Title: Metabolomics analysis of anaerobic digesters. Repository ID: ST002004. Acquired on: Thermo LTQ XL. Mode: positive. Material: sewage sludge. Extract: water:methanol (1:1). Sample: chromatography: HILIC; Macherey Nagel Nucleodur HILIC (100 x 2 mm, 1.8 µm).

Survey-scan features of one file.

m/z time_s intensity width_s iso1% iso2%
321.131 947 1.1e4 12 - -
243.287 947 9.3e3 17 - -
114.893 947 9.2e3 27 - -
158.012 948 2.5e5 10 5 -
64.016 948 1.0e4 5 - -
523.302 948 3.8e4 123 - -
117.113 948 2.7e4 28 - -
287.117 949 6.1e4 11 - -
141.005 949 1.9e4 11 - -
463.305 949 1.7e4 7 - -
65.019 949 1.1e4 28 - -
157.998 949 9.1e3 41 - -
330.897 950 1.2e4 36 - -
166.113 950 1.1e4 27 - -
83.060 950 8.6e3 11 - -
194.596 950 8.4e3 36 - -
419.276 951 2.0e4 11 - -
138.938 952 2.6e4 14 - -
164.116 952 2.3e4 17 - -
200.042 952 2.1e4 24 - -
158.986 952 2.0e4 13 - -
158.002 952 1.0e4 11 - -
162.989 952 8.8e3 9 - -
118.086 953 3.5e4 5 - -
158.987 953 1.2e4 5 - -
72.879 953 1.1e4 141 - -
200.015 954 1.6e4 22 - -
503.376 954 8.6e3 6 - -
356.940 954 8.5e3 9 - -
193.143 954 8.3e3 6 - -
358.368 954 8.1e3 11 - -
567.328 955 3.5e4 51 - -
356.472 955 1.2e4 6 - -
60.057 955 8.6e3 4 - -
202.056 956 1.1e4 5 - -
288.117 956 1.0e4 6 - -
200.018 957 4.1e4 6 25 -
166.114 957 1.5e4 7 - -
200.032 957 1.5e4 8 - -
256.952 957 1.4e4 33 - -
96.921 957 1.0e4 10 - -
200.063 957 8.8e3 6 - -
98.975 958 3.5e4 6 - -
286.120 958 1.1e4 11 - -
261.130 958 1.0e4 7 - -
241.529 959 1.5e4 14 - -
274.274 959 1.3e4 19 - -
146.099 960 1.3e4 14 - -
325.073 960 1.2e4 13 - -
547.403 961 9.4e3 11 - -
200.019 963 3.8e4 11 - -
163.968 963 1.7e4 6 - -
139.988 963 1.1e4 8 - -
185.021 963 1.1e4 11 - -
256.945 963 9.4e3 6 - -
199.180 963 9.2e3 11 - -
64.016 963 8.9e3 8 - -
287.117 964 6.0e4 20 - -
164.080 964 9.5e3 12 - -
59.066 964 9.1e3 20 - -
101.071 964 5.9e4 71 - -
112.896 964 1.5e4 5 - -
261.047 964 1.2e4 6 - -
59.047 964 8.1e3 15 - -
163.132 964 8.0e3 7 - -
158.012 966 2.3e5 63 - -
171.149 966 6.4e4 305 - -
242.087 966 1.2e4 18 - -
166.113 966 9.8e3 19 - -
104.992 967 2.2e4 52 - -
256.954 967 1.2e4 13 - -
123.089 967 1.0e4 11 - -
117.114 968 1.8e4 10 - -
168.123 968 1.0e4 19 - -
551.354 968 1.0e4 9 - -
365.157 968 9.0e3 7 - -
109.076 968 8.7e3 20 - -
200.031 969 1.4e4 13 - -
568.332 969 1.2e4 32 - -
258.972 969 1.0e4 10 - -
164.119 969 9.7e3 7 - -
200.014 970 1.4e4 32 - -
136.940 971 2.0e5 106 - -
242.284 971 5.8e4 343 - -
241.529 971 2.2e4 12 - -
256.950 971 1.2e4 9 - -
301.984 971 9.4e3 5 - -
355.945 971 8.1e3 11 - -
82.026 971 1.1e4 22 - -
141.005 971 1.1e4 8 - -
480.279 971 9.8e3 17 - -
194.601 971 9.6e3 39 - -
146.095 972 1.1e4 6 - -
199.941 972 8.3e3 5 - -
199.001 972 8.0e3 19 - -
325.073 973 1.5e4 4 - -
436.945 973 1.5e4 17 - -
172.907 973 9.4e3 9 - -
165.109 974 1.3e5 4 - -
98.975 974 2.5e4 4 - -
